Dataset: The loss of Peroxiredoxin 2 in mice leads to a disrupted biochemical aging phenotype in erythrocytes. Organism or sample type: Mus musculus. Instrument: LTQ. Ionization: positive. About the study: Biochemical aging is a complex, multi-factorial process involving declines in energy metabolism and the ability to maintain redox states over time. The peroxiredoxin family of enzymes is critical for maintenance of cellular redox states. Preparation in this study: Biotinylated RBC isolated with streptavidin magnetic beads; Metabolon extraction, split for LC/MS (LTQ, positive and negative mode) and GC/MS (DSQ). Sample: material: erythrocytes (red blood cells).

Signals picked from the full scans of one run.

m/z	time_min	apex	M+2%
205.1	2.42	9.7e4	-
124.1	2.43	9.2e4	-
114.1	2.49	6.5e5	-
197.0	2.58	2.7e5	-
198.0	2.58	8.5e4	-
169.1	2.60	3.9e6	-
186.0	2.60	2.1e6	-
170.1	2.60	9.4e5	-
186.9	2.60	5.7e5	-
191.1	2.60	2.9e5	-
359.9	2.60	1.2e5	7
192.1	2.60	8.6e4	-
261.1	2.60	7.4e4	-
168.2	2.61	7.4e5	-
336.9	2.61	9.1e4	-
185.1	2.62	9.6e6	-
201.9	2.62	2.4e6	-
368.0	2.62	6.4e5	-
385.6	2.62	4.0e5	-
207.1	2.62	3.9e5	-
457.1	2.62	2.4e5	-
368.8	2.63	2.5e6	4
201.2	2.63	4.6e5	-
390.9	2.63	3.8e5	7
385.1	2.63	2.4e5	-
605.9	2.63	1.0e5	28
390.0	2.63	8.0e4	-
184.2	2.63	5.3e5	-
244.9	2.63	7.6e4	-
279.0	2.65	1.1e5	-
195.9	2.72	1.4e5	-
398.0	2.74	1.8e5	-
200.0	2.74	4.8e7	-
202.0	2.74	1.5e7	1
398.7	2.74	1.2e6	-
400.7	2.74	7.3e5	24
593.7	2.74	1.3e5	18
259.8	2.74	7.9e4	24
367.9	2.75	7.7e4	-
272.1	2.78	9.3e4	-
124.1	2.82	9.3e4	-
150.1	2.83	1.5e5	-
244.0	2.95	1.1e7	-
246.0	2.95	1.0e7	1
488.6	2.95	2.5e5	-
486.5	2.95	1.4e5	-
490.6	2.95	1.0e5	-
197.0	2.99	1.7e5	-
195.9	3.00	2.4e5	-
182.2	3.09	8.1e4	-
299.1	3.11	6.4e5	12
207.1	3.11	1.3e5	-
234.0	3.18	4.2e6	2
239.1	3.18	3.7e5	-
454.8	3.18	3.0e5	5
449.6	3.18	2.1e5	4
217.1	3.18	1.3e6	-
139.1	3.18	1.5e5	-
327.1	3.26	3.4e5	13
195.1	3.30	1.1e5	-
152.1	3.40	2.5e5	-
173.0	3.40	9.4e4	-
151.1	3.41	1.1e6	-
127.2	3.46	1.2e5	-
446.9	3.54	1.1e5	-
166.1	3.54	1.1e5	-
199.0	3.55	4.8e6	2
182.1	3.55	2.2e6	2
204.1	3.55	4.3e5	-
361.7	3.55	1.9e5	-
383.8	3.55	1.2e5	6
594.0	3.55	1.0e5	-
596.0	3.55	8.3e4	-
580.0	3.55	8.0e4	29
197.9	3.56	1.9e7	-
181.1	3.56	8.1e6	-
203.1	3.56	1.4e6	-
377.7	3.56	6.7e5	-
360.7	3.56	3.6e5	-
376.9	3.56	3.3e5	-
378.7	3.56	2.9e5	-
382.8	3.56	1.8e5	-
359.8	3.56	1.2e5	-
239.9	3.56	1.0e5	-
594.9	3.56	1.0e5	-
180.2	3.57	1.1e6	-
135.1	3.57	5.9e5	-
445.9	3.57	1.7e5	-
136.2	3.57	1.5e5	-
579.0	3.57	9.7e4	-
179.1	3.57	8.0e4	-
202.1	3.57	1.8e5	-
196.4	3.58	3.3e5	-
173.0	3.64	1.4e5	-
124.1	3.70	7.8e4	-
315.9	3.77	1.2e5	10
151.1	3.79	5.7e5	-
167.0	3.79	2.2e5	-
172.1	3.79	1.1e5	-
298.9	3.79	8.0e4	-
150.1	3.79	1.5e6	-
149.1	3.80	1.2e5	-
378.0	3.82	1.5e5	10
377.0	3.82	1.4e5	-
719.1	3.88	8.5e4	-
361.1	3.92	1.1e5	11
206.1	3.92	1.3e5	-
319.9	3.95	1.5e5	-
302.1	3.95	9.2e4	-
318.9	3.96	2.6e5	-
301.1	3.96	8.6e4	-
212.0	4.18	1.5e6	-
213.0	4.18	4.2e5	-
195.9	4.18	1.9e5	-
195.2	4.19	3.5e5	-
217.1	4.19	1.4e5	-
254.0	4.19	1.1e5	-
194.5	4.19	1.1e5	-
278.2	4.23	1.0e7	2
590.9	4.23	1.1e5	-
671.1	4.25	1.0e5	-
229.1	4.25	9.2e4	-
273.1	4.25	7.6e4	-
394.5	4.54	7.6e4	-
225.4	4.57	1.9e5	-
226.0	4.58	1.1e6	6
209.1	4.58	1.9e5	-
268.0	4.58	9.3e4	-
231.1	4.58	8.3e4	-
390.0	4.59	1.5e5	-
394.5	4.59	1.0e5	-
389.1	4.60	1.0e5	-
332.9	4.62	1.1e5	26
330.8	4.63	6.7e5	-
331.9	4.63	2.9e5	-
314.2	4.63	2.1e5	-
268.2	4.63	1.3e5	-
336.2	4.63	1.2e5	-
315.2	4.63	1.2e5	-
329.8	4.63	1.1e5	-
615.2	4.67	2.4e5	8
223.0	4.68	3.0e5	-
440.1	4.73	7.8e4	-
484.2	4.74	1.1e5	-
489.2	4.75	1.3e5	9
171.1	4.78	1.0e5	-
158.2	4.79	1.0e5	-
244.1	4.80	1.2e5	-
256.0	4.81	1.6e5	-
614.2	4.82	1.3e5	-
448.0	4.82	1.2e5	21
616.2	4.82	1.4e6	10
646.3	4.82	8.6e4	28
228.2	4.84	8.1e4	-
288.3	4.90	7.8e5	-
186.2	4.90	5.0e5	-
418.3	4.90	8.6e4	-
417.3	4.91	1.9e5	-
811.0	4.91	1.3e5	-
225.2	4.92	1.2e5	-
288.3	4.94	3.3e6	3
332.2	4.94	9.8e4	-
542.2	4.94	8.0e4	22
304.3	4.94	7.8e4	-
244.3	4.96	2.5e5	-
346.9	4.97	1.4e5	-
346.0	4.97	8.8e4	-
272.2	4.98	9.9e4	-
298.2	5.02	1.3e5	-
247.9	5.04	2.3e5	18
332.4	5.04	9.3e4	-
231.1	5.04	8.9e4	-
253.2	5.04	7.8e4	-
810.9	5.04	7.4e4	19
316.4	5.04	1.1e6	3
292.1	5.04	1.4e5	-
297.2	5.04	7.7e4	-
300.2	5.06	2.6e6	-
232.0	5.06	2.0e5	-
215.1	5.06	1.1e5	-
264.0	5.06	1.0e5	-
269.2	5.06	9.3e4	-
322.3	5.06	7.7e4	-
234.0	5.08	1.1e5	-
302.3	5.08	2.3e6	-
448.3	5.08	8.0e4	-
716.1	5.09	3.1e5	13
446.2	5.09	8.1e4	-
431.9	5.10	3.6e6	5
437.2	5.10	6.4e5	7
474.0	5.10	3.0e5	14
846.7	5.10	1.2e5	-
149.1	5.10	8.4e4	-
342.3	5.10	7.6e4	-
400.4	5.11	1.0e6	6
810.9	5.11	1.3e5	-
806.9	5.11	9.7e4	-
416.0	5.12	2.1e5	-
421.3	5.12	8.0e4	-
417.3	5.12	3.6e5	-
426.4	5.12	3.5e5	-
419.0	5.12	2.6e5	-
441.3	5.12	1.1e5	-
394.5	5.13	1.4e5	-
261.9	5.14	3.6e6	2
245.0	5.14	1.4e6	-
315.9	5.14	1.5e5	-
510.2	5.14	8.7e4	-
267.2	5.14	8.2e5	6
362.1	5.14	1.4e5	-
660.9	5.14	1.1e5	-
216.1	5.14	1.1e5	-
403.9	5.15	1.2e5	-
244.1	5.15	8.6e4	-
387.2	5.15	8.1e4	-
428.4	5.16	7.0e5	9
431.5	5.16	8.1e4	-
246.0	5.16	3.9e6	2
277.9	5.16	2.5e6	4
229.1	5.16	1.3e6	-
283.2	5.16	1.1e6	-
277.2	5.16	6.2e5	-
228.3	5.16	3.5e5	-
251.2	5.16	3.0e5	-
542.6	5.16	1.7e5	-
762.3	5.16	1.0e5	-
260.0	5.16	7.5e4	-
398.2	5.17	7.9e4	-
354.2	5.18	1.3e7	3
359.3	5.18	5.4e6	3
336.8	5.18	9.6e5	-
336.1	5.18	1.1e5	-
389.4	5.19	2.1e5	-
375.2	5.19	9.7e4	-
324.3	5.19	2.4e7	3
647.1	5.19	2.5e6	-
646.3	5.19	5.2e5	-
384.2	5.19	2.4e5	-
418.5	5.19	9.3e4	-
323.6	5.20	2.8e6	-
346.3	5.20	2.0e6	4
669.2	5.20	1.2e6	12
668.4	5.20	4.8e5	-
746.3	5.20	4.7e5	12
377.4	5.20	3.9e5	-
340.9	5.20	3.9e5	-
322.5	5.20	2.6e5	-
345.4	5.20	2.4e5	-
340.1	5.20	1.3e5	-
777.9	5.20	1.0e5	-
739.9	5.20	8.0e4	-
663.8	5.20	7.8e4	-
667.3	5.20	7.7e4	-
383.1	5.21	2.4e5	-
382.3	5.21	1.2e5	-
321.4	5.21	1.0e5	-
764.5	5.21	8.7e4	-
276.0	5.22	1.1e5	-
278.3	5.23	1.2e5	-
426.2	5.23	8.4e4	-
260.1	5.24	2.1e5	-
297.3	5.24	1.3e5	-
258.0	5.24	1.2e5	-
367.3	5.24	1.2e5	-
243.2	5.24	9.8e4	-
291.9	5.24	8.7e4	-
358.1	5.24	8.6e4	-
798.4	5.25	1.1e5	-
259.4	5.25	9.3e4	-
424.1	5.25	8.9e4	-
774.5	5.25	8.1e4	-
863.1	5.26	1.3e5	22
445.4	5.26	1.2e5	-
439.6	5.26	1.1e5	-
201.0	5.26	9.9e4	-
368.3	5.26	8.3e4	-
276.0	5.26	7.5e4	-
435.5	5.27	3.6e5	-
423.1	5.27	2.1e5	-
858.0	5.27	1.4e5	-
852.7	5.27	9.4e4	-
413.2	5.27	8.0e4	-
329.9	5.28	7.7e5	-
441.3	5.28	2.6e5	-
313.0	5.28	2.1e5	-
335.2	5.28	2.0e5	-
477.8	5.28	1.9e5	-
322.3	5.28	1.8e5	-
329.2	5.28	1.6e5	-
372.1	5.28	1.2e5	-
752.1	5.28	1.1e5	-
834.7	5.28	1.1e5	-
419.0	5.28	1.1e6	-
858.9	5.28	3.1e5	18
436.2	5.28	1.7e5	-
747.2	5.28	1.2e5	-
434.3	5.28	1.2e5	-
290.2	5.28	1.1e5	-
478.9	5.28	8.4e4	-
853.6	5.29	1.4e5	-
295.2	5.29	8.4e4	-
279.0	5.30	8.8e5	4
435.0	5.30	2.6e5	-
301.2	5.30	2.0e5	-
338.0	5.30	1.5e5	-
835.1	5.30	1.3e5	-
295.7	5.30	1.2e5	-
718.9	5.30	1.1e5	-
386.1	5.30	1.1e5	-
807.3	5.30	8.0e4	-
712.6	5.30	7.9e4	-
433.4	5.30	7.5e4	-
274.1	5.31	5.2e5	-
257.1	5.31	2.7e5	-
399.2	5.31	2.6e5	-
305.8	5.31	2.0e5	-
311.3	5.31	2.0e5	-
421.2	5.31	1.4e5	-
476.0	5.31	1.3e5	-
458.2	5.31	1.2e5	-
273.3	5.31	1.1e5	-
728.7	5.31	8.6e4	-
417.3	5.32	3.0e5	-
810.9	5.32	2.9e5	-
805.7	5.32	1.9e5	-
804.6	5.32	1.7e5	-
418.4	5.32	1.7e5	-
808.1	5.32	1.2e5	-
802.5	5.32	1.0e5	-
830.5	5.32	7.8e4	-
800.4	5.32	1.0e5	-
440.1	5.33	7.9e4	-
381.3	5.34	1.0e5	-
400.1	5.35	5.5e5	-
405.3	5.35	1.8e5	-
362.0	5.35	1.6e5	-
376.1	5.35	1.4e5	-
401.3	5.36	2.8e5	21
290.0	5.36	2.2e5	24
396.1	5.36	8.9e5	8
337.9	5.36	5.4e5	-
303.2	5.36	2.5e5	-
785.4	5.36	9.7e4	-
320.1	5.36	9.6e4	-
822.5	5.36	7.6e4	-
379.3	5.36	7.5e4	-
550.7	5.37	2.4e5	-
343.4	5.37	1.7e5	-
380.1	5.37	1.4e5	-
337.0	5.37	1.3e5	-
344.2	5.37	1.0e5	-
304.1	5.38	2.9e5	-
302.2	5.38	1.4e5	-
288.0	5.38	1.3e5	-
309.2	5.38	7.5e4	-
520.1	5.38	3.6e5	-
798.4	5.38	3.4e5	-
820.5	5.38	1.3e5	-
805.5	5.38	1.3e5	-
787.5	5.38	1.1e5	-
214.2	5.40	2.3e5	-
348.1	5.40	8.5e4	-
357.3	5.40	8.5e4	-
352.0	5.41	3.7e5	-
472.1	5.42	4.6e5	8
477.4	5.42	1.8e5	-
525.4	5.42	1.7e5	-
394.4	5.42	1.7e5	-
526.1	5.43	1.1e6	-
548.3	5.43	1.9e5	-
444.0	5.43	1.5e5	-
673.5	5.43	8.5e4	27
502.1	5.44	2.1e6	7
524.2	5.44	3.5e5	-
470.1	5.44	3.0e5	-
544.3	5.44	1.9e5	-
460.3	5.44	9.5e4	-
365.4	5.44	8.9e4	-
475.4	5.44	8.8e4	-
566.3	5.44	8.0e4	-
456.2	5.44	1.2e5	-
379.8	5.44	8.2e4	-
811.4	5.45	2.4e5	-
810.5	5.45	2.0e5	-
805.4	5.45	1.5e5	-
854.5	5.45	7.6e4	-
771.5	5.45	7.5e4	-
426.0	5.45	4.4e5	-
722.3	5.45	2.2e5	18
478.2	5.45	1.3e5	-
431.3	5.45	1.3e5	-
766.4	5.45	1.0e5	-
727.5	5.45	7.9e4	-
684.5	5.45	7.8e4	-
634.4	5.46	3.6e5	20
678.4	5.46	2.9e5	20
530.2	5.46	2.7e5	-
595.5	5.46	1.9e5	-
836.5	5.46	1.1e5	-
639.5	5.46	1.1e5	-
